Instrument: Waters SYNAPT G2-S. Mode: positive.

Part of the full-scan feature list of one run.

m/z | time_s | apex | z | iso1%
272.263 | 839 | 7.3e2 | - | -
598.369 | 839 | 3.6e2 | - | -
319.287 | 839 | 3.5e2 | - | -
738.961 | 839 | 3.2e2 | - | -
348.332 | 841 | 1.3e3 | - | -
982.305 | 841 | 7.0e2 | - | -
906.287 | 842 | 4.9e2 | - | -
564.367 | 842 | 3.6e2 | - | -
694.432 | 846 | 6.4e2 | 1 | 71
479.285 | 846 | 4.8e2 | - | -
233.082 | 846 | 3.9e2 | - | -
650.908 | 847 | 6.2e2 | - | -
606.375 | 847 | 5.8e2 | - | -
616.843 | 847 | 4.2e2 | - | -
437.215 | 847 | 3.4e2 | - | -
606.381 | 849 | 6.5e2 | - | -
682.885 | 849 | 4.4e2 | - | -
347.320 | 850 | 6.0e2 | - | -
520.342 | 850 | 4.2e2 | - | -
195.124 | 850 | 3.4e2 | - | -
349.336 | 850 | 3.2e2 | - | -
616.469 | 850 | 3.2e2 | - | -
156.044 | 852 | 6.3e2 | - | -
678.493 | 852 | 4.5e2 | - | -
365.159 | 852 | 4.2e2 | - | -
983.307 | 852 | 3.7e2 | - | -
638.857 | 852 | 3.3e2 | - | -
453.218 | 852 | 3.3e2 | - | -
175.135 | 854 | 1.0e3 | - | -
575.855 | 854 | 6.2e2 | - | -
330.321 | 854 | 5.1e2 | - | -
360.295 | 854 | 4.0e2 | - | -
1054.326 | 855 | 7.2e2 | - | -
196.881 | 855 | 6.0e2 | - | -
277.111 | 855 | 5.0e2 | - | -
619.878 | 858 | 3.4e2 | - | -
762.224 | 861 | 4.2e2 | - | -
650.401 | 863 | 5.2e2 | - | -
1132.337 | 863 | 4.1e2 | - | -
817.688 | 864 | 5.2e2 | - | -
844.708 | 864 | 3.4e2 | - | -
1059.316 | 864 | 3.3e2 | - | -
678.486 | 866 | 4.2e2 | - | -
829.681 | 866 | 3.2e2 | 1 | 58
1129.334 | 868 | 7.6e2 | - | -
551.640 | 868 | 4.6e2 | - | -
818.687 | 871 | 4.4e2 | - | -
178.875 | 871 | 3.5e2 | - | -
415.044 | 871 | 3.3e2 | - | -
897.747 | 875 | 4.8e2 | - | -
859.740 | 877 | 4.2e2 | - | -
655.395 | 877 | 3.5e2 | - | -
871.729 | 879 | 3.9e2 | - | -
836.252 | 884 | 4.7e2 | 1 | 60
